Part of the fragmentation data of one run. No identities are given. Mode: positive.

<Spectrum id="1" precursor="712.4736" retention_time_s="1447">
<mz>712.4747 710.4811 709.9808 678.4612 677.4527 309.2799</mz>
<intensity>100 1 1 1 1 1</intensity>
</Spectrum>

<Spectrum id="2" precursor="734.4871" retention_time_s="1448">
<mz>734.4882 732.4987 731.9893 701.4771 700.9750 700.4728 699.9689 699.4653 669.4498 668.9504 668.4498 307.2664</mz>
<intensity>100 1 1 2 3 5 2 3 1 2 2 1</intensity>
</Spectrum>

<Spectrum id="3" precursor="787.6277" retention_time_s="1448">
<mz>787.6282 786.0455 785.5883 785.5535 745.3553 744.3543 734.4913 722.9893 722.4910 124.0871</mz>
<intensity>100 1 2 1 1 1 1 1 1 2</intensity>
</Spectrum>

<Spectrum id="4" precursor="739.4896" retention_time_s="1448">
<mz>739.4904 737.5021 737.0021 705.5016 669.4540 668.9503 659.4137</mz>
<intensity>100 2 3 1 1 1 1</intensity>
</Spectrum>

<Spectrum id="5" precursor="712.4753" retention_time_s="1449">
<mz>712.4745 710.4846 709.9821 677.9550 309.2810</mz>
<intensity>100 1 1 1 1</intensity>
</Spectrum>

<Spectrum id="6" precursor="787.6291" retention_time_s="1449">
<mz>787.6277 786.0433 785.5869 722.9897 722.4871 663.4556 124.0874</mz>
<intensity>100 1 1 1 1 1 1</intensity>
</Spectrum>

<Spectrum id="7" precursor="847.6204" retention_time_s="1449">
<mz>847.6123 712.4735 507.2775</mz>
<intensity>100 1 1</intensity>
</Spectrum>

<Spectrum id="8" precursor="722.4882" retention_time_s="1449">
<mz>722.4882 720.9683 720.5931 720.4993 720.4663 720.0127 691.9662 691.4660 690.9634 690.4622 685.4373 308.2236</mz>
<intensity>100 5 1 6 7 1 1 4 10 15 1 1</intensity>
</Spectrum>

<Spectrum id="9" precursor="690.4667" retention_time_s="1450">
<mz>690.4611 688.9568</mz>
<intensity>100 4</intensity>
</Spectrum>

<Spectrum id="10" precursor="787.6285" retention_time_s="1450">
<mz>787.6280 722.9890 722.4865 124.0874</mz>
<intensity>100 1 1 1</intensity>
</Spectrum>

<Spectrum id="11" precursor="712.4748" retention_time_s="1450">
<mz>712.4739 710.4825 709.9799 309.2798</mz>
<intensity>100 2 3 1</intensity>
</Spectrum>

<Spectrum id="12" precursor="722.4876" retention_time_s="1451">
<mz>722.4877 720.9673 720.5010 720.4658 691.9686 691.4655 690.9638 690.4616 308.2227</mz>
<intensity>100 3 4 4 1 2 4 6 1</intensity>
</Spectrum>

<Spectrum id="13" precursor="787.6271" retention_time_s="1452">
<mz>787.6279 756.5002 722.4870</mz>
<intensity>100 1 1</intensity>
</Spectrum>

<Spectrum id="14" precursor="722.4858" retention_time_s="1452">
<mz>722.4871 720.9670 720.5928 720.5004 720.4669 691.9681 691.4636 690.9624 690.4614 308.2229</mz>
<intensity>100 3 1 4 3 1 1 5 7 1</intensity>
</Spectrum>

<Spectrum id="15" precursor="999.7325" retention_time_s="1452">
<mz>999.7318 997.6945 933.7183 789.4954 771.5231 718.4812 717.4754</mz>
<intensity>100 1 1 1 1 1 1</intensity>
</Spectrum>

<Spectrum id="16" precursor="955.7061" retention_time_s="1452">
<mz>955.7076 673.4522</mz>
<intensity>100 1</intensity>
</Spectrum>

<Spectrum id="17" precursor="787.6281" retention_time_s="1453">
<mz>787.6277 756.4990</mz>
<intensity>100 1</intensity>
</Spectrum>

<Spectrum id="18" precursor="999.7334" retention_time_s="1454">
<mz>999.7339 997.6949 771.5239 717.4772</mz>
<intensity>100 1 1 1</intensity>
</Spectrum>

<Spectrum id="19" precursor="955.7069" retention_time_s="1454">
<mz>955.7073 727.4974 673.4497</mz>
<intensity>100 1 1</intensity>
</Spectrum>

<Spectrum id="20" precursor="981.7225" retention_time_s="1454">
<mz>981.7234 979.7075 917.6546 771.4902 727.4973 699.4661</mz>
<intensity>100 1 1 1 1 1</intensity>
</Spectrum>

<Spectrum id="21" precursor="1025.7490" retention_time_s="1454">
<mz>1025.7485 1023.7288 956.7111 955.7067 843.5449 772.5267 771.5231 743.4926</mz>
<intensity>100 1 1 1 1 1 1 1</intensity>
</Spectrum>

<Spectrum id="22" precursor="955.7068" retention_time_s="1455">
<mz>955.7068 953.6711 727.4966 673.4509</mz>
<intensity>100 1 1 1</intensity>
</Spectrum>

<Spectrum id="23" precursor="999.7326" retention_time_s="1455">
<mz>999.7349 997.7001 789.5004 771.5244 717.4778</mz>
<intensity>100 2 1 1 1</intensity>
</Spectrum>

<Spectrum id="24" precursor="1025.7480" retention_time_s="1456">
<mz>1025.7493 1023.7217 956.7098 955.7068 843.5445 815.5128 772.5267 771.5248 744.4951 743.4932</mz>
<intensity>100 1 1 1 1 1 1 1 1 1</intensity>
</Spectrum>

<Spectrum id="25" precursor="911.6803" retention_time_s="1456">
<mz>911.6816 629.4247</mz>
<intensity>100 1</intensity>
</Spectrum>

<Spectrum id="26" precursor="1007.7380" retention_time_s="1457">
<mz>1007.7391 1005.7241 937.6964 727.4984 725.4824</mz>
<intensity>100 3 1 1 1</intensity>
</Spectrum>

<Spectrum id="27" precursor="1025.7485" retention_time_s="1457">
<mz>1025.7500 1023.7139 955.7070 772.5259 771.5259 744.4974 743.4929</mz>
<intensity>100 2 1 1 1 1 1</intensity>
</Spectrum>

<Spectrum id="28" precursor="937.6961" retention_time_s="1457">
<mz>937.6973 935.7310 935.6797 934.7283 655.4417</mz>
<intensity>100 1 1 1 1</intensity>
</Spectrum>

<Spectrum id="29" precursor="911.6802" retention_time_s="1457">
<mz>911.6812 909.6370 629.4252</mz>
<intensity>100 1 1</intensity>
</Spectrum>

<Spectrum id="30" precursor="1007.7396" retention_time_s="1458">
<mz>1007.7394 1005.7213 797.5029 727.4981 725.4823</mz>
<intensity>100 1 1 1 1</intensity>
</Spectrum>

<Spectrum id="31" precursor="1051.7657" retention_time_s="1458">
<mz>1051.7653 1049.7490 843.5453 841.5284 772.5265 771.5233 770.5121 769.5079</mz>
<intensity>100 1 1 1 1 2 1 2</intensity>
</Spectrum>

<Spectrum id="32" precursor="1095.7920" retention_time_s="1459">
<mz>1095.7914 1093.7731 887.5704 885.5578 816.5529 815.5491 814.5378 813.5349 533.2922</mz>
<intensity>100 1 1 1 2 3 1 3 1</intensity>
</Spectrum>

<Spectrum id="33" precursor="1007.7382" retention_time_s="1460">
<mz>1007.7399 727.4977 725.4814</mz>
<intensity>100 1 1</intensity>
</Spectrum>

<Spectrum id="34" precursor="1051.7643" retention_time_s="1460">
<mz>1051.7650 843.5453 841.5294 772.5278 771.5239 770.5115 769.5094 489.2675</mz>
<intensity>100 1 1 1 2 1 2 1</intensity>
</Spectrum>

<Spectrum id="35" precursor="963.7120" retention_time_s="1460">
<mz>963.7130 683.4708</mz>
<intensity>100 1</intensity>
</Spectrum>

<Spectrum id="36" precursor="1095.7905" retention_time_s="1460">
<mz>1095.7924 887.5742 885.5553 816.5554 815.5500 814.5374 813.5349</mz>
<intensity>100 1 1 1 3 1 3</intensity>
</Spectrum>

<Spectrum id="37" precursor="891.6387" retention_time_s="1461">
<mz>891.6399 889.6967 551.3049</mz>
<intensity>100 27 1</intensity>
</Spectrum>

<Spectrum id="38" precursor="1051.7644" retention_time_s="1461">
<mz>1051.7642 843.5428 772.5274 771.5229 770.5098 769.5085</mz>
<intensity>100 1 1 2 1 2</intensity>
</Spectrum>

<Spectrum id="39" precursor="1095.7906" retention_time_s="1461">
<mz>1095.7919 887.5712 886.5593 885.5566 816.5539 815.5500 814.5370 813.5345 533.2937</mz>
<intensity>100 1 1 1 2 4 2 4 1</intensity>
</Spectrum>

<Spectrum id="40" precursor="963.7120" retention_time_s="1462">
<mz>963.7130 683.4697</mz>
<intensity>100 1</intensity>
</Spectrum>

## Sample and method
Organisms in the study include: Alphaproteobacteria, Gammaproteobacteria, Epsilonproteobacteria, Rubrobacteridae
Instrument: maXis
Preparation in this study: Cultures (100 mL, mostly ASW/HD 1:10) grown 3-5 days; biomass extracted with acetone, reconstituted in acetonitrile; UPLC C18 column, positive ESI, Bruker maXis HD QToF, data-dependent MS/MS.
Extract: acetone extract of biomass
Material: bacterial cells
Method: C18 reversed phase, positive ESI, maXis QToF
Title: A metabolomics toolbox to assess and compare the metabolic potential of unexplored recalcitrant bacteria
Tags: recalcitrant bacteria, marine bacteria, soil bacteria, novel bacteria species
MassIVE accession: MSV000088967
